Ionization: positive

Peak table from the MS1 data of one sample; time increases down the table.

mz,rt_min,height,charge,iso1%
599.404,13.72,1.8e1,-,-
417.237,13.73,3.5e1,-,-
158.959,13.75,3.0e1,-,-
525.379,13.76,5.0e1,-,-
617.408,13.76,1.7e1,-,-
241.887,13.77,4.1e1,-,-
600.416,13.77,3.7e1,-,-
578.180,13.77,2.7e1,-,-
290.608,13.77,2.1e1,-,-
599.413,13.77,1.9e1,-,-
154.973,13.78,3.8e1,-,-
113.970,13.78,2.9e1,-,-
280.265,13.78,2.4e1,-,-
506.268,13.78,2.0e1,-,-
491.170,13.79,1.7e1,-,-
113.963,13.81,2.9e1,-,-
545.386,13.82,3.5e1,-,-
145.959,13.82,3.3e1,-,-
154.969,13.83,4.6e1,-,-
140.954,13.83,2.2e1,-,-
280.262,13.83,2.6e1,-,-
101.071,13.85,2.6e1,-,-
100.011,13.85,2.2e1,-,-
747.450,13.86,2.8e1,-,-
429.322,13.86,2.5e1,-,-
157.084,13.86,2.4e1,-,-
113.965,13.88,3.2e1,-,-
457.230,13.89,2.6e1,-,-
142.988,13.89,2.6e1,-,-
138.973,13.89,2.6e1,-,-
245.883,13.89,2.4e1,-,-
243.889,13.89,5.1e1,-,-
223.991,13.90,6.1e1,-,-
110.017,13.92,3.7e1,-,-
457.240,13.93,2.5e1,-,-
137.966,13.93,2.5e1,-,-
113.963,13.94,2.7e1,-,-
618.419,13.95,1.7e1,-,-
184.987,13.96,8.3e1,-,-
115.964,13.97,3.3e1,-,-
145.958,13.97,3.2e1,-,-
663.469,13.97,2.2e1,-,-
144.980,13.98,2.3e1,-,-
633.420,13.99,3.6e1,-,-
101.074,13.99,2.2e1,-,-
101.010,13.99,1.8e1,-,-
243.885,14.00,5.5e1,-,-
417.246,14.00,3.6e1,-,-
284.913,14.00,2.3e1,-,-
158.967,14.00,2.6e1,-,-
601.426,14.01,3.1e1,-,-
111.520,14.02,6.3e1,-,-
143.959,14.02,6.0e1,-,-
575.415,14.02,3.6e1,-,-
140.955,14.02,2.3e1,-,-
143.961,14.03,7.8e1,-,-
140.994,14.03,5.0e1,-,-
619.442,14.03,3.0e1,-,-
182.962,14.04,7.3e1,-,-
599.411,14.04,6.2e1,-,-
263.243,14.04,5.4e1,-,-
243.887,14.05,5.3e1,-,-
245.233,14.05,1.8e1,-,-
263.238,14.05,5.3e1,-,-
337.273,14.05,5.2e1,-,-
633.433,14.05,3.1e1,-,-
101.072,14.05,2.9e1,-,-
223.991,14.06,5.4e1,-,-
485.114,14.06,3.3e1,-,-
145.954,14.06,2.6e1,-,-
486.115,14.06,1.8e1,-,-
487.364,14.07,2.6e1,-,-
115.966,14.08,3.0e1,-,-
223.988,14.09,5.5e1,-,-
617.421,14.10,4.4e1,-,-
456.210,14.10,2.1e1,-,-
110.018,14.10,3.4e1,-,-
610.382,14.11,2.5e1,-,-
140.957,14.11,2.1e1,-,-
182.966,14.12,8.2e1,-,-
290.613,14.12,3.3e1,-,-
616.414,14.12,2.7e1,-,-
333.154,14.13,5.7e1,-,-
399.317,14.13,2.3e1,-,-
332.147,14.14,4.1e1,-,-
270.602,14.14,3.3e1,-,-
579.199,14.15,4.1e1,-,-
352.319,14.15,3.3e1,-,-
635.421,14.15,1.8e1,-,-
291.114,14.15,1.8e1,-,-
467.263,14.16,5.1e1,-,-
302.976,14.16,2.4e1,-,-
261.222,14.16,4.2e1,-,-
537.189,14.17,6.2e1,-,-
183.964,14.17,1.9e1,-,-
511.736,14.17,1.7e1,-,-
312.264,14.18,4.6e1,-,-
966.530,14.18,3.1e1,-,-
165.988,14.18,2.4e1,-,-
492.465,14.18,2.0e1,-,-
182.963,14.19,7.2e1,-,-
764.398,14.19,5.3e1,-,-
987.522,14.19,4.3e1,-,-
1046.628,14.19,4.2e1,-,-
1047.608,14.19,3.8e1,-,-
386.198,14.19,3.8e1,-,-
154.974,14.19,2.9e1,-,-
652.304,14.19,2.0e1,-,-
527.236,14.20,3.5e1,-,-
538.530,14.20,2.3e1,-,-
100.012,14.20,2.0e1,-,-
738.917,14.21,7.5e1,-,-
449.260,14.21,4.9e1,-,-
111.521,14.21,4.7e1,-,-
353.279,14.21,3.9e1,-,-
653.289,14.21,3.0e1,2,75
270.598,14.21,2.6e1,-,-
1023.452,14.21,2.5e1,-,-
526.437,14.21,2.2e1,-,-
184.982,14.22,4.8e1,-,-
615.392,14.22,4.2e1,-,-
619.432,14.22,3.0e1,-,-
812.547,14.22,2.9e1,-,-
144.982,14.22,1.9e1,-,-
749.424,14.23,8.3e1,1,53
761.386,14.23,4.3e1,1,68
1216.705,14.23,3.3e1,-,-
499.332,14.23,2.3e1,-,-
811.521,14.24,5.6e1,-,-
1247.648,14.24,4.6e1,-,-
701.377,14.24,4.6e1,-,-
661.335,14.24,4.1e1,-,-
1008.514,14.24,2.6e1,-,-
382.695,14.24,2.4e1,-,-
1010.050,14.24,1.7e1,-,-
852.385,14.24,1.7e1,-,-
483.276,14.25,8.1e1,-,-
765.395,14.25,7.2e1,-,-
628.336,14.25,5.2e1,-,-
725.413,14.25,3.7e1,-,-
831.310,14.25,3.4e1,-,-
869.329,14.25,3.2e1,-,-
425.288,14.25,2.6e1,-,-
454.435,14.25,2.0e1,-,-
1246.638,14.25,1.9e1,-,-
764.391,14.26,8.2e1,-,-
1194.732,14.26,8.2e1,1,45
353.271,14.26,8.1e1,-,-
624.324,14.26,6.3e1,-,-
386.191,14.26,5.5e1,-,-
760.388,14.26,4.7e1,-,-
273.081,14.26,3.9e1,-,-
253.186,14.26,3.4e1,-,-
804.390,14.26,2.4e1,-,-
507.172,14.26,2.0e1,-,-
1421.937,14.26,1.8e1,-,-
765.384,14.27,8.2e1,-,-
561.334,14.27,5.7e1,-,-
113.016,14.27,3.6e1,-,-
779.470,14.27,2.7e1,-,-
868.315,14.27,2.0e1,-,-
145.956,14.27,2.0e1,-,-
1451.415,14.27,1.7e1,-,-
513.395,14.27,5.8e1,-,-
1215.716,14.27,5.6e1,-,-
562.327,14.27,3.6e1,2,59
894.449,14.27,2.4e1,-,-
767.389,14.28,8.4e1,1,58
811.530,14.28,5.8e1,-,-
1252.656,14.28,4.8e1,-,-
624.830,14.28,4.5e1,-,-
649.399,14.28,3.8e1,-,-
562.337,14.28,3.4e1,-,-
1019.451,14.28,2.4e1,-,-
254.088,14.28,2.4e1,-,-
1010.512,14.28,1.8e1,-,-
772.381,14.28,1.7e1,-,-
615.402,14.29,8.5e1,-,-
744.512,14.29,6.5e1,-,-
487.357,14.29,5.7e1,-,-
809.397,14.29,2.7e1,-,-
253.180,14.29,2.5e1,-,-
464.426,14.29,2.3e1,-,-
1009.024,14.29,2.2e1,-,-
417.244,14.29,2.1e1,-,-
273.083,14.30,3.8e1,-,-
758.533,14.30,3.6e1,-,-
766.392,14.30,3.5e1,-,-
377.264,14.30,3.3e1,-,-
895.438,14.30,3.2e1,-,-
570.462,14.30,2.9e1,-,-
573.396,14.30,2.8e1,-,-
1022.465,14.30,2.7e1,-,-
1217.702,14.30,2.5e1,-,-
662.402,14.30,1.9e1,-,-
478.439,14.30,1.8e1,-,-
581.404,14.31,4.5e1,-,-
272.192,14.31,2.9e1,-,-
543.178,14.31,2.1e1,-,-
653.278,14.32,2.6e1,-,-
